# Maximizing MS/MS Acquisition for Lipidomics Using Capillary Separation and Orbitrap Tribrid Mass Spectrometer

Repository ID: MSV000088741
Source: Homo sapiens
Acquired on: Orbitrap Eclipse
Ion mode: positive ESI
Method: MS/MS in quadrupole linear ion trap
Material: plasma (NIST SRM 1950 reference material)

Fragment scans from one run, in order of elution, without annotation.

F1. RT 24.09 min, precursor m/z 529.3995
68.9700 6
71.0600 9
81.0670 4
85.1220 9
86.0530 10
97.1091 5
104.0551 33
121.1050 5
135.0431 5
137.0350 4
155.0640 4
184.0550 47
229.1360 46
265.2551 4
283.2220 46
285.2990 48
311.2160 6
339.2520 55
472.3380 15
475.2501 5
493.5630 100
510.3620 15

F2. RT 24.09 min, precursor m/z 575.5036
66.9560 17
68.9660 4
71.0990 8
81.0880 17
83.0420 6
85.0851 8
93.0071 4
95.0840 18
97.0460 5
106.9341 4
109.1461 7
111.1230 4
146.9770 3
149.1090 4
161.0901 5
239.1131 4
369.3401 6
370.3370 5
370.7310 3
427.7910 4
519.2491 4
575.4990 100

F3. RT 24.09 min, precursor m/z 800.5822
137.1611 2
146.8540 3
147.1861 2
184.0361 100
185.0921 7
346.3791 2
381.1440 1
382.3230 5
468.5200 1
469.1660 3
470.3300 2
539.1591 1
596.4460 5
616.4911 3
616.8060 2
617.4380 4
617.8000 2
618.2420 5
618.5870 11
741.5400 2
742.5620 16
798.7640 2

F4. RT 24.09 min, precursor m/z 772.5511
69.0981 2
71.0521 1
83.0790 1
97.0830 2
124.9460 2
147.0380 2
184.0891 100
185.0170 28
186.1451 10
220.9551 2
224.9971 2
239.1151 3
295.0450 1
299.2291 1
369.0700 1
385.3800 5
388.3361 1
490.0540 11
533.9510 3
534.3730 1
648.6280 4
728.3500 2

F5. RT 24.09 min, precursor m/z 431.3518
69.0351 4
71.0200 2
83.0350 3
85.0040 3
97.0450 2
107.0440 5
111.1070 2
119.1210 100
129.0280 5
132.9621 3
135.1100 35
146.9940 4
151.0850 2
158.9811 3
167.0020 8
167.9651 4
193.0550 2
202.9851 2
206.9720 3
221.1450 2
281.1270 6
415.3100 3

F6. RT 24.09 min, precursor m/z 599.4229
66.9811 46
69.0641 29
71.0670 20
79.0800 24
81.0271 77
83.0670 31
85.0300 18
93.1020 36
97.1020 17
107.1340 24
119.0650 21
121.0940 43
133.0870 26
135.0771 27
147.1330 20
161.1721 18
263.1021 20
313.2801 100
403.2130 39
459.3610 18
487.3680 33
543.4240 61

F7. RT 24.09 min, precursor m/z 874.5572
104.0480 32
149.0291 4
162.9881 8
184.0970 100
200.9370 4
268.0091 6
286.9700 5
308.0730 5
334.2321 5
405.2740 11
464.2701 41
464.9610 4
478.3380 8
482.3080 6
542.2501 4
550.3880 7
575.4950 4
576.3340 32
655.5220 4
842.5830 4
856.4160 6
856.9951 5

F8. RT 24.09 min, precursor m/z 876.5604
85.9511 13
104.0221 11
109.1070 4
184.0260 100
185.1370 6
313.1681 12
323.7770 5
358.2140 5
367.1970 4
516.7810 5
520.2860 10
522.1690 4
538.1360 5
577.5350 4
599.6021 23
599.9861 10
603.5441 8
616.7770 4
621.8951 7
682.9700 4
693.6060 13
729.2570 4

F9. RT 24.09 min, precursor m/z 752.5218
89.0620 2
119.0631 1
125.0200 2
132.9950 1
146.9960 6
184.0480 100
184.9371 5
325.2331 2
467.3191 2
548.5361 2
569.5070 2
569.9171 1
570.4360 11
612.4270 2
612.7650 4
629.5090 4
694.4430 7

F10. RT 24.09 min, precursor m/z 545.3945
81.1081 12
104.0960 54
105.1310 12
110.9410 7
121.1521 7
123.1390 6
127.0071 7
137.0851 5
184.0480 100
185.0000 21
223.1440 6
243.1901 7
249.2000 7
311.1140 7
351.0660 5
433.2080 17
472.7250 5
486.1761 9
489.3180 10
509.7551 9
527.2460 20
527.6140 14

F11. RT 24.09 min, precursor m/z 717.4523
86.1100 3
104.0650 1
125.0890 2
184.1060 100
184.9451 16
185.9820 3
508.8750 1
534.6270 4
537.3270 1
549.3311 2
605.3970 4
661.4011 7
661.9330 1

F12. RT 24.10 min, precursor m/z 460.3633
56.8921 19
71.0800 18
73.0230 25
80.9911 15
85.0500 26
149.0180 100
159.0330 73
160.0650 26
167.0320 47
195.0300 34
221.2470 22
222.9471 30
225.0670 47
226.1850 17
227.0450 52
239.1440 46
241.0461 30
297.0040 20
301.0630 55
384.2750 90
405.1981 20
443.2831 37

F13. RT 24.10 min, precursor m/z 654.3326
71.0060 12
81.0610 16
90.9751 16
93.0990 16
95.0571 22
96.9820 18
111.1211 16
119.0401 12
123.0250 28
339.3150 16
485.0750 13
485.4571 19
486.1750 39
486.5140 11
525.3810 14
530.5720 36
542.2040 12
553.9490 17
581.2670 100
598.3890 20
619.4200 15
637.3310 71

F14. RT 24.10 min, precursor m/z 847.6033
85.9870 11
123.0740 5
126.8391 5
146.9861 8
149.1260 5
171.2020 5
179.1960 6
184.0500 87
185.0970 6
238.9350 5
268.0560 11
368.7171 6
570.7501 9
571.3950 16
572.5660 47
589.5330 46
666.6190 100
726.2020 5
770.6171 6
790.3970 7
790.7220 11
793.2010 5

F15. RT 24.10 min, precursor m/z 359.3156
54.9281 8
57.0641 7
67.0290 2
68.9800 3
71.0430 8
81.0200 6
83.0780 4
91.0550 4
95.0551 8
97.0720 3
99.0500 100
100.0490 39
109.0251 4
111.1440 2
123.1130 4
137.0691 4
177.0540 8
226.1340 5
245.1651 3
269.3370 3
270.0820 14
341.0941 7

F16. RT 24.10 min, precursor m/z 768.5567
81.0120 1
86.0190 4
92.9860 1
95.0841 2
104.1240 1
109.0940 1
119.0390 1
146.9341 23
184.0240 95
185.0380 19
185.9660 3
187.0740 1
512.9451 1
513.2941 1
586.5060 2
623.5170 8
645.5560 100
751.6050 1

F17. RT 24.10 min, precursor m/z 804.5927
71.0620 2
81.0001 1
95.0731 1
146.9530 23
184.0921 37
185.0950 1
313.3380 3
489.2360 2
599.5900 15
621.5660 100
745.5000 39
804.5891 21

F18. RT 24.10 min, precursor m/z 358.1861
54.8960 8
56.9731 9
71.0250 6
73.1060 6
80.9301 7
85.0570 5
91.0761 10
95.1080 7
96.9760 3
99.0461 100
100.0250 31
111.0660 5
123.0130 3
163.1821 4
165.1220 5
177.0700 6
269.2350 4
270.0820 15
281.1360 4
288.9550 4
325.1250 4
341.1420 21

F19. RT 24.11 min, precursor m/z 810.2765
86.0841 4
87.0710 1
124.9950 2
184.1151 100
185.0670 24
186.0300 10
187.0531 1

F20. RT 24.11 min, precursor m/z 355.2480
56.9450 16
73.0630 58
74.9430 4
83.0161 4
85.0011 6
91.0311 61
95.0710 9
97.0911 6
99.1250 4
109.0920 6
121.1321 4
123.1290 7
149.0851 4
165.0011 8
175.0370 5
221.0130 5
231.0251 5
249.1970 18
267.1250 11
268.9560 18
277.2170 9
285.0140 100

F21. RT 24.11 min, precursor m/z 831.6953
71.0370 1
86.0540 11
87.0910 1
104.1310 1
124.9681 2
146.9590 15
147.9520 1
184.1201 100
184.8940 4
571.6500 7
625.5280 2
626.5801 9
646.5070 3
647.5190 8
648.5460 52
771.5760 2
772.5640 23

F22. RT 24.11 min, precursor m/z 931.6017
84.9980 8
94.9401 7
106.8910 6
130.9430 9
181.9400 7
184.1281 18
202.0410 10
245.1101 7
287.0000 16
305.7790 6
339.1250 7
353.2580 7
368.4561 8
515.2801 9
645.4470 16
652.3150 39
652.8961 25
653.5590 30
654.4930 100
689.8660 8
872.8330 7
931.5931 37

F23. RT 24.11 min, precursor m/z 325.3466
54.9951 39
57.0060 100
59.0150 11
69.0130 77
71.0550 56
80.9270 19
83.0550 52
85.1140 30
95.1111 17
97.0320 41
100.9390 9
109.0930 17
111.1010 26
120.9561 10
123.0540 19
136.9220 14
149.0591 12
152.9621 9
223.1330 9
229.1251 10
269.2321 12
307.2620 15

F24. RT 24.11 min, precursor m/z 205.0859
81.0740 19
83.0680 20
87.0390 19
93.0800 17
97.1360 32
106.0761 16
107.0720 17
119.0080 22
119.9810 23
124.0641 36
129.0790 23
130.9870 19
132.0101 44
132.9910 21
135.1280 55
142.9100 20
149.0150 57
149.9980 100
164.1300 31
178.2230 44
187.9911 49
191.1771 43

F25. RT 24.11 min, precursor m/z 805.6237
81.0070 3
83.0410 2
86.1060 14
87.1110 2
95.0990 4
97.0140 2
109.0950 2
124.9570 2
146.9341 27
147.9500 2
184.0381 63
184.9921 6
267.2141 3
313.2840 2
599.6220 2
600.5920 18
621.5161 11
622.1450 5
622.5891 100
745.5570 3
746.5250 42
805.6121 30

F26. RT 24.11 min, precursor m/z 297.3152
56.9460 46
69.0571 30
71.0751 20
72.9531 25
81.0471 25
83.0950 22
85.1000 13
90.9851 31
93.0130 9
95.1150 15
97.0760 25
109.0630 10
111.0850 18
121.0470 14
133.0280 16
225.0610 38
225.9830 18
227.0921 100
228.9581 13
251.0941 10
281.1581 13
283.0390 17

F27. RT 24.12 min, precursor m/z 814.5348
70.9870 2
72.0620 1
81.0890 7
83.0450 3
86.0640 18
95.0491 8
97.0900 2
119.0610 1
121.0490 1
123.1080 3
135.0720 1
137.0681 2
146.9780 21
149.0110 2
163.0160 2
184.0621 29
185.0920 1
609.5911 21
631.5031 78
729.6360 3
755.5690 100
756.3101 1

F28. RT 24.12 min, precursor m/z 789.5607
68.9670 14
81.0520 43
82.0440 12
82.9960 34
86.0660 18
95.0520 41
96.0330 13
97.1110 26
109.0201 27
110.1030 15
123.1310 18
184.0480 100
185.0450 14
266.2370 16
267.2231 59
268.1811 55
284.3410 47
310.2141 15
311.2621 39
605.4880 13
606.5600 35
730.5540 68

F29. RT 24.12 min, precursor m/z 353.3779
54.9650 26
56.9521 100
59.0490 21
69.0780 76
71.0941 58
81.0731 34
83.0770 71
85.0950 25
95.1340 58
97.0370 62
99.0150 75
99.9721 58
101.0510 20
107.1340 17
109.0190 32
111.1370 44
121.0210 23
123.1610 33
125.0480 21
137.0811 21
293.1850 16
297.1780 52

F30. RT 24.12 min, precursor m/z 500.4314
55.9491 8
59.0080 7
70.9030 4
74.0370 100
85.9940 4
102.1061 5
106.0141 5
109.1251 4
137.0270 7
148.9660 5
185.1801 6
203.1290 13
314.2730 4
321.7760 3
361.2870 4
384.7480 6
386.9120 3
439.3011 7
441.1091 4
444.2890 31
482.2310 9
483.3500 5

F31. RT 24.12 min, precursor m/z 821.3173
70.0330 1
71.0700 1
86.0801 25
87.0610 2
97.0710 2
109.1050 1
125.0031 4
130.1280 4
183.9930 100
184.9780 15
185.9840 2
490.1580 1
514.9570 1
561.4150 1
561.7790 3
638.5090 2
638.8340 1
697.6880 3
762.4880 3

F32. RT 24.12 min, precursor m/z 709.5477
86.0930 3
87.0250 1
124.9230 2
184.0520 100
185.0141 42
186.0560 33
187.0630 5
597.4280 1

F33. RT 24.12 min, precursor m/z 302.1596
54.9670 10
56.9430 5
57.9971 3
71.0121 4
80.9531 4
85.1111 4
95.1171 6
97.0190 2
99.0680 100
102.0810 13
105.1171 3
111.0831 3
113.0751 3
119.1340 3
123.0751 8
141.1200 8
163.0101 3
184.1670 3
202.0751 7
213.0880 15
267.2440 4
284.1390 6

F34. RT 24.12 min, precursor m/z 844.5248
86.0960 26
162.9741 22
184.1180 100
185.1440 20
186.1250 5
252.1731 12
264.2560 98
264.7910 3
282.1411 3
313.2100 4
322.2921 3
502.3791 6
504.6990 4
520.4240 6
520.7631 10
536.4200 5
590.0450 4
623.5391 6
661.5270 27
682.6750 6
785.5081 66
786.1860 4

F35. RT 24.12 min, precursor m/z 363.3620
57.0461 40
71.0760 6
81.0770 5
83.0980 5
94.9920 7
97.0750 7
107.0480 5
109.0561 7
111.1250 5
121.0791 6
123.0810 4
134.9360 4
139.1290 4
148.9861 100
195.1550 20
202.1020 6
205.1600 5
209.1250 4
237.1920 7
251.0290 19
307.1290 11
345.2420 6

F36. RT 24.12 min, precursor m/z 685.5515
73.0040 3
81.0830 2
91.0860 2
95.0231 3
109.1071 2
120.9991 2
154.8591 2
162.8941 2
184.0640 11
201.9640 2
225.0620 4
239.2400 2
264.3321 2
272.1900 4
359.0870 6
359.9680 6
430.1130 3
502.3611 2
523.2820 2
570.2321 3
570.6550 100
667.6860 2

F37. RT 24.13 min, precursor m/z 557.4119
100.9391 1
109.1201 1
119.0790 3
333.3790 1
347.1700 1
389.2900 6
444.7321 1
445.3611 100
500.4311 1
501.3730 59
502.0211 3
539.4140 3

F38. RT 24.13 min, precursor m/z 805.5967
71.0530 2
81.1100 2
86.0681 15
87.0790 2
95.1100 3
97.1260 2
109.1111 2
147.0011 24
147.8910 2
184.1021 58
185.0800 6
266.3240 3
267.1620 2
284.2831 5
310.2950 2
313.2961 2
599.5850 2
600.5140 15
621.5800 15
622.5361 100
745.4641 2
746.5421 41

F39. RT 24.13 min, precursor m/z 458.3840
57.0510 8
71.0220 7
88.0260 9
101.1300 25
109.1180 17
111.0480 38
121.1401 6
127.1060 100
129.1200 44
135.0431 9
146.9171 7
149.0871 8
153.0671 22
181.1660 44
185.1060 20
199.1001 23
203.1140 35
308.3160 50
315.0390 6
402.2180 29
402.7500 6
441.3161 6

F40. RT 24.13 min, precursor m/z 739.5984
86.0850 5
104.0970 1
124.9170 2
147.0450 3
184.0661 100
184.9740 15
368.3070 2
556.5710 1
598.5460 2
615.5081 5
680.5710 2
739.5970 11

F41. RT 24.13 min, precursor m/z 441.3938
56.9061 14
69.0130 6
71.0300 10
83.0250 21
85.1210 8
95.1131 7
97.1050 6
99.0731 83
101.0910 80
111.0380 100
121.1141 7
129.0430 65
147.0240 17
159.0520 24
181.0800 10
265.2790 8
315.2160 7
341.3190 6
351.9420 13
352.2590 14
381.3411 14
385.1211 6

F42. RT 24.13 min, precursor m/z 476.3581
73.0121 12
91.1041 9
117.0340 8
149.0340 52
159.0550 3
167.0031 47
221.0161 79
225.0591 90
226.9691 11
239.0851 100
281.0740 20
295.1461 78
299.0180 97
313.0700 19
339.3360 6
355.0360 13
363.1000 4
364.2340 7
369.1010 78
381.3670 38
387.2700 3
420.2120 4

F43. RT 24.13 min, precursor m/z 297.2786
54.9421 47
57.0131 47
68.9971 23
71.0240 11
73.0010 27
81.0680 33
83.0260 15
85.0860 13
91.0670 31
93.0810 16
95.0900 14
97.0300 12
111.0110 10
121.0510 11
133.1050 16
225.0861 51
226.1190 14
227.0410 100
229.0290 25
279.3100 14
281.0471 18
283.0050 28

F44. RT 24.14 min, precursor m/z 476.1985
87.9930 22
142.1350 100
149.0850 26
149.9990 25
167.9751 19
202.0440 30
222.0860 23
222.9501 31
225.0650 16
225.9971 17
227.0480 27
228.0660 25
240.1070 42
240.9460 34
242.1020 27
284.1120 17
300.1130 25
301.0231 24
302.0320 43
372.0550 38
423.2750 35
461.3940 23

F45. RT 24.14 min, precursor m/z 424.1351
57.0520 20
59.0111 4
68.9850 3
83.0590 7
85.0540 9
99.0220 100
100.9871 24
102.0871 6
111.0380 22
114.9070 3
129.0981 9
133.0170 6
157.0920 5
175.1101 4
239.0240 6
283.3470 5
352.0021 3
353.8270 9
368.2170 15
381.8971 5
406.1651 4
406.6821 4

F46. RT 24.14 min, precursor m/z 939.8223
86.0391 18
95.0061 5
108.9860 4
146.9670 10
150.9861 3
184.0480 7
295.1960 4
513.9040 2
569.2910 3
589.9001 3
603.4171 25
603.7880 22
613.4240 4
649.5001 9
671.5520 100
672.2200 3
692.6700 3
795.6170 40
854.2280 3
854.5540 33
854.9761 9
903.6540 3

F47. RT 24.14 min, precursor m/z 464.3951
73.0271 10
74.0320 13
149.0770 18
166.8660 9
169.0550 7
171.0570 9
181.0541 7
184.0491 6
199.0110 31
202.0860 6
211.0510 6
223.0210 6
343.0420 18
358.8500 9
359.1700 14
359.9270 16
360.9460 100
431.0380 41
431.4330 16
435.3500 19
446.3800 7
447.0650 8

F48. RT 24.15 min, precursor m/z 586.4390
362.3070 2
418.3401 11
474.3110 100
530.4100 63
586.4451 19

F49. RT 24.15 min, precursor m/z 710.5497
86.0390 3
87.0660 2
95.0700 1
184.0820 100
185.0490 53
186.0690 61
187.0410 19
188.0831 2
236.2171 8
252.3040 5
264.2841 60
282.3020 5
518.4741 1
530.5471 6
532.5071 3
548.6640 4

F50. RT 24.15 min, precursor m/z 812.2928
70.9890 1
80.9700 2
86.0110 11
87.0320 2
95.0961 3
123.0610 2
125.0670 1
146.8810 14
184.0390 100
185.0510 18
186.0730 16
187.0770 2
478.1810 2
541.5290 2
550.1470 2
629.2490 2
629.6071 24
630.1151 2
695.4170 2
711.1770 1
753.5630 36
754.0421 2

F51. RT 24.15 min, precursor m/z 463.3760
56.9481 3
72.9510 14
91.0690 17
97.0371 3
148.9711 12
150.0051 5
151.0690 4
167.0051 11
225.1291 3
226.1550 5
326.0421 4
341.0490 9
341.9160 11
342.2381 10
358.9720 35
360.0360 100
360.7050 5
407.4300 5
427.3071 6
430.0880 43
445.3940 9
445.9900 12

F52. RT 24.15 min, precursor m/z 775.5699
81.0930 3
96.0870 3
123.0940 3
147.1580 2
184.0260 100
185.0310 12
239.0890 2
294.9921 3
299.0301 3
300.1370 2
315.2010 5
341.2400 3
384.7090 3
427.0390 4
476.4051 2
510.8620 3
570.4760 3
592.6120 8
715.3540 3
716.2900 4
757.7731 3
775.5660 19

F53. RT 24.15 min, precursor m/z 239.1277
54.9880 17
56.9460 53
58.9480 17
69.0110 13
71.0670 20
72.9600 47
81.0680 22
83.0771 22
85.0480 16
89.0040 49
90.9780 83
95.0990 26
104.9950 50
109.1460 20
119.0750 18
122.9320 20
133.1590 19
137.1340 12
150.9730 11
162.9980 11
183.0690 12
221.0440 100

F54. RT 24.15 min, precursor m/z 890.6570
86.0980 14
101.1051 11
104.0320 13
125.0140 11
146.8810 22
184.0191 45
236.1611 42
282.3361 62
283.9961 18
377.9330 13
530.5220 29
532.2180 11
532.6360 14
536.1921 13
548.4661 100
550.3370 22
568.4750 12
622.4301 15
723.1980 9
746.5260 24
805.6560 28
872.5751 20

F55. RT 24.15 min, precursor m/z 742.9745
70.9731 4
109.0390 3
184.0621 100
185.1711 5
225.1001 3
268.2430 4
269.2530 7
272.2220 4
299.3000 3
346.1860 6
426.8160 4
428.0531 3
453.7891 9
468.9501 4
496.0400 6
510.9350 9
537.9501 10
570.5300 79
571.0840 3
619.2131 3
619.8850 8
701.0541 3

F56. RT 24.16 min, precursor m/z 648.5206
66.9751 49
68.9871 57
81.0041 78
83.0001 47
90.9940 53
93.1131 58
95.1031 100
97.0590 42
105.0510 30
107.0660 22
109.1140 61
117.0930 33
119.0791 32
121.1011 39
131.0951 47
133.0671 23
135.0490 25
145.0741 33
149.1240 24
158.9950 23
265.3260 22
339.2110 55

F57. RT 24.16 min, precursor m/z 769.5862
86.0420 6
91.0910 2
95.0370 2
105.0850 1
117.0910 1
124.9911 2
146.9521 20
184.0081 100
185.0600 16
186.0280 6
513.0200 1
513.3790 1
586.4800 2
623.5700 9
628.6000 1
645.5801 87
646.1251 2

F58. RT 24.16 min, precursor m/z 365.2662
68.9830 40
71.0880 83
81.0690 56
83.0971 100
97.0081 91
99.1070 25
107.0230 36
121.1091 30
123.0770 62
147.0660 30
148.9310 58
151.0621 75
164.9210 29
177.0060 34
202.1440 31
207.2190 41
263.0571 27
277.0670 24
305.1520 45
309.0780 30
330.2891 25
347.2971 82

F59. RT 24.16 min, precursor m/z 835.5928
86.0770 7
125.0680 3
184.0831 100
185.0251 33
186.0530 20
187.0370 2

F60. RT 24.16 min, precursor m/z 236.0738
44.9000 4
55.8930 7
56.9841 33
59.0440 3
70.9760 2
76.9670 8
87.0320 2
94.9800 38
101.0581 2
102.1250 4
104.0841 14
104.9051 9
107.0900 2
109.1270 2
133.0550 4
141.0381 52
143.1200 3
159.0340 5
171.0881 3
178.9230 2
180.1151 24
219.0390 100
